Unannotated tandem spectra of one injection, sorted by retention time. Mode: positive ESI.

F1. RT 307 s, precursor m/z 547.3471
INTENSE (> 30 %):
171.102,204.962,214.076,218.058,229.923,243.135,265.188,268.083,311.267,315.202,345.203,359.241,362.914,385.198,387.230,427.265,431.178,454.809,486.342,487.295,509.980,515.325,526.988,528.487,529.346,545.348
MODERATE (5–30 %):
172.111,181.122,245.141,246.152,247.067,281.142,285.211,355.244,431.306,530.352

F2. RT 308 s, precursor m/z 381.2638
INTENSE (> 30 %):
111.082,165.070,171.105,173.079,189.802,195.067,215.053,223.127,224.151,225.147,229.127,233.151,239.136,241.073,245.063,255.026,300.140,309.143,316.043,319.242,336.229,343.227,348.279,353.909,357.253,374.385,379.198,379.249,379.299
MODERATE (5–30 %):
190.192,190.785,235.115,351.092,354.070,361.869,366.323

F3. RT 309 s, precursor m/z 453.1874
INTENSE (> 30 %):
453.191
MODERATE (5–30 %):
107.052,107.083,110.075,131.083,133.066,168.132,181.124,192.954,193.024,214.907,225.126,229.082,237.036,239.099,239.121,261.152,266.138,267.119,273.092,277.145,294.208,319.168,320.189,327.192,375.140,389.259,391.209,398.088,413.266,415.289,436.343,445.242,451.230,451.302,451.458

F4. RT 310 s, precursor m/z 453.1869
INTENSE (> 30 %):
125.099,179.105,201.925,205.164,207.104,231.138,239.065,239.124,241.079,253.186,263.104,268.264,281.145,295.209,305.212,342.166,343.153,363.229,367.207,371.042,371.986,396.711,397.199,403.191,409.163,410.154,410.307,414.263,415.349,423.808,432.212,450.262,451.251,451.287,451.312,453.188

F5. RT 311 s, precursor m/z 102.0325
INTENSE (> 30 %):
79.017,88.022
MODERATE (5–30 %):
75.012,78.908,80.997,93.109,97.027,100.033
FAINT (≤ 5 %):
79.040,82.017

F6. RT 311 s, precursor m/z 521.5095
INTENSE (> 30 %):
135.115,141.107,149.060,161.095,179.099,192.106,193.079,203.143,205.122,226.939,232.134,267.217,279.060,283.081,311.105,325.039,337.086,337.221,351.163,364.215,383.274,385.197,393.211,413.053,416.165,433.735,465.340,485.236,488.283,501.298,505.357,508.000,514.267,518.305,518.795,519.326

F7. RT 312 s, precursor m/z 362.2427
INTENSE (> 30 %):
121.104,160.989,162.977,165.090,171.021,179.036,179.110,195.103,205.013,223.097,226.951,231.110,232.074,241.063,249.155,249.881,250.095,253.056,257.118,292.228,301.116,311.695,314.156,317.970,323.119,327.088,339.128,340.901,343.153,344.212,360.340,362.243
MODERATE (5–30 %):
298.174,302.928,341.011,360.133

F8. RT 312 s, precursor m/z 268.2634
INTENSE (> 30 %):
268.259
MODERATE (5–30 %):
83.088,94.076,109.092,123.117,135.115,137.978,150.097,165.162,180.945,186.994,187.130,193.195,195.114,199.076,209.132,211.200,214.143,220.903,231.931

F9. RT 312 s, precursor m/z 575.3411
INTENSE (> 30 %):
171.097,189.116,205.110,227.128,245.135,387.238,388.240,397.226,399.234,403.155,415.235,416.237,557.336,558.326,573.202,573.316,575.342
MODERATE (5–30 %):
97.103,136.009,143.107,153.088,163.112,172.111,195.125,232.128,246.142,278.203,319.189,363.212,398.231,417.244,422.196,440.906,497.869,555.332,573.830

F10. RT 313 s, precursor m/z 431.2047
INTENSE (> 30 %):
83.086,105.071,123.079,123.911,129.049,133.065,208.962,211.137,217.142,251.176,254.241,259.075,267.044,279.143,287.106,297.128,297.178,309.108,369.242,372.205,373.265,386.081,421.219,429.254
MODERATE (5–30 %):
240.233,298.280,301.144,316.882,345.166,371.230,374.081,398.982,401.897,402.148,402.188,429.357

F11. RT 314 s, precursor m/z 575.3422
INTENSE (> 30 %):
125.094,171.102,227.126,295.188,369.229,387.245,415.237,539.317,557.325
MODERATE (5–30 %):
105.068,111.015,143.107,162.135,190.115,211.135,228.136,267.315,268.269,295.141,311.197,343.191,361.203,370.218,388.243,411.215,416.216,417.157,417.246,424.108,433.230,438.286,475.158,508.301,557.600,573.192,573.321

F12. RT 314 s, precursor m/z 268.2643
INTENSE (> 30 %):
107.087,145.961,156.962,156.981,158.995,194.131,214.155,217.121,223.157,229.025,244.948,245.084,246.095,249.114,250.115,268.262

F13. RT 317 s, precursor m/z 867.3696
INTENSE (> 30 %):
453.167,454.171
MODERATE (5–30 %):
453.284,455.169,865.523
FAINT (≤ 5 %):
106.086,175.153,187.070,284.922,338.978,347.099,353.098,367.188,401.020,410.235,427.080,437.201,446.856,449.203,470.925,490.040,499.206,527.261,575.190,594.368,615.434,685.677,747.286,760.905,849.483,863.461,865.357

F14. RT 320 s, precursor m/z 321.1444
INTENSE (> 30 %):
81.070,192.107,223.076,227.065,230.017,245.068,246.079,247.142,263.081,313.162,321.146
MODERATE (5–30 %):
112.990,125.097,173.044,212.202,226.954,227.125,229.055,236.101,243.064,250.038,270.929,274.099,277.094,297.096,303.192,305.174,319.192

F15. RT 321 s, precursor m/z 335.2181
INTENSE (> 30 %):
109.065,135.006,190.878,199.070,202.021,203.035,221.071,266.138,268.024,277.059,277.152,307.137,308.150,308.688,312.198,317.215,326.163,332.284,333.155,333.206,333.297,335.217
MODERATE (5–30 %):
152.125,219.137,249.061,288.710,294.969

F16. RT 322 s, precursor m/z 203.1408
INTENSE (> 30 %):
133.974,143.114,179.974,203.140
MODERATE (5–30 %):
134.978,147.110,162.007

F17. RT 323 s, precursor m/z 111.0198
INTENSE (> 30 %):
79.019,88.023,96.010,97.030,98.008
MODERATE (5–30 %):
90.999,100.012

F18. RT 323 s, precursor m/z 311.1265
INTENSE (> 30 %):
311.127
MODERATE (5–30 %):
97.113,105.070,142.939,187.032,206.098,211.079,275.306,285.144
FAINT (≤ 5 %):
131.085,155.179,189.120,193.148,210.845,217.077,240.903,246.142,253.088,265.217,268.266,269.208,274.185,277.212,290.166,292.190,296.013,306.942,309.119,309.164,309.199

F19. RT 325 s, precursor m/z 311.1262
INTENSE (> 30 %):
311.126
MODERATE (5–30 %):
78.095,107.048,139.826,142.939,155.105,218.090,229.163,229.187,264.074,270.081,305.069,309.157
FAINT (≤ 5 %):
129.083,149.094,189.024,233.227,247.208,251.119,254.092,265.210,268.252,271.076,288.149,291.187,306.333,309.290

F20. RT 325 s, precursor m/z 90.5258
INTENSE (> 30 %):
75.508,79.016,81.526,88.023,90.525

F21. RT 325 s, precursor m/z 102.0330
INTENSE (> 30 %):
79.018,88.024,97.028
MODERATE (5–30 %):
80.020,84.961,87.993,90.064,91.031,98.124,100.032
FAINT (≤ 5 %):
79.044,88.097,90.017

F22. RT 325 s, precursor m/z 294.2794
INTENSE (> 30 %):
294.279
MODERATE (5–30 %):
90.975,91.030,93.069,97.097,107.091,109.063,113.058,137.130,139.107,149.101,165.167,171.110,182.191,197.210,211.102,212.063,212.884,223.172,231.208,235.161,236.127,247.243,249.800,258.141,259.238,262.240,265.255,273.082,275.204,277.212,277.248,288.690

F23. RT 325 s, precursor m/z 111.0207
INTENSE (> 30 %):
79.017,88.002,88.022,91.026,97.029,99.009,102.036
MODERATE (5–30 %):
91.003,97.009,100.014,100.992,109.038

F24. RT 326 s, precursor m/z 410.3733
INTENSE (> 30 %):
410.374
MODERATE (5–30 %):
97.101,333.309,338.339,339.349,348.325,359.309,367.367,376.320,377.324,393.351
FAINT (≤ 5 %):
95.084,109.096,112.080,123.115,154.125,161.133,163.145,203.171,212.194,229.148,238.220,241.243,264.232,272.835,276.235,288.242,321.323,349.328,350.213,350.341,351.351,367.164,368.135,378.323,404.759

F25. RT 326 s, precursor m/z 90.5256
INTENSE (> 30 %):
79.016,88.004,88.022
MODERATE (5–30 %):
89.023

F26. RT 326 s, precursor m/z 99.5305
INTENSE (> 30 %):
77.996,79.015,83.990,88.017,89.000,97.006,97.028,97.990
MODERATE (5–30 %):
90.977

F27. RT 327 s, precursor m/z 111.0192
INTENSE (> 30 %):
79.001,79.017,82.016,84.090,88.022,96.024,97.011,97.031,97.953,100.011,102.030

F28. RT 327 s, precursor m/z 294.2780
INTENSE (> 30 %):
265.249,294.279
MODERATE (5–30 %):
80.950,93.063,107.083,109.119,151.108,156.170,192.888,193.203,194.112,212.846,218.058,219.185,221.051,221.154,226.948,230.999,237.137,239.136,253.132,266.242,267.220,277.222,278.090,284.926,289.746,290.845,292.269

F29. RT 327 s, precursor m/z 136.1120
INTENSE (> 30 %):
136.112
MODERATE (5–30 %):
121.089

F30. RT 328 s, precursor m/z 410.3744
INTENSE (> 30 %):
376.319,410.374
MODERATE (5–30 %):
292.268,333.314,338.346,339.347,341.288,348.327,350.339,351.348,358.312,367.371,369.086,377.324,393.345,394.349
FAINT (≤ 5 %):
112.082,123.113,135.123,142.125,156.132,156.150,161.129,163.143,170.158,179.179,189.163,196.170,198.186,207.844,238.213,240.230,275.161,303.312,316.305,378.214

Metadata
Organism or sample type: Homo sapiens
MS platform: maXis
Study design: Molecular traces left on hands and phones were sampled from volunteers, repeated 4 months after a first collection. The study asks how stable personal skin and lifestyle chemistry is on hands and phones over time.
This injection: material: phone surface swab; method: maXis Impact, ESI positive; extract: ethanol-water (1:1); time: 4 months after first collection (Time2)
Title: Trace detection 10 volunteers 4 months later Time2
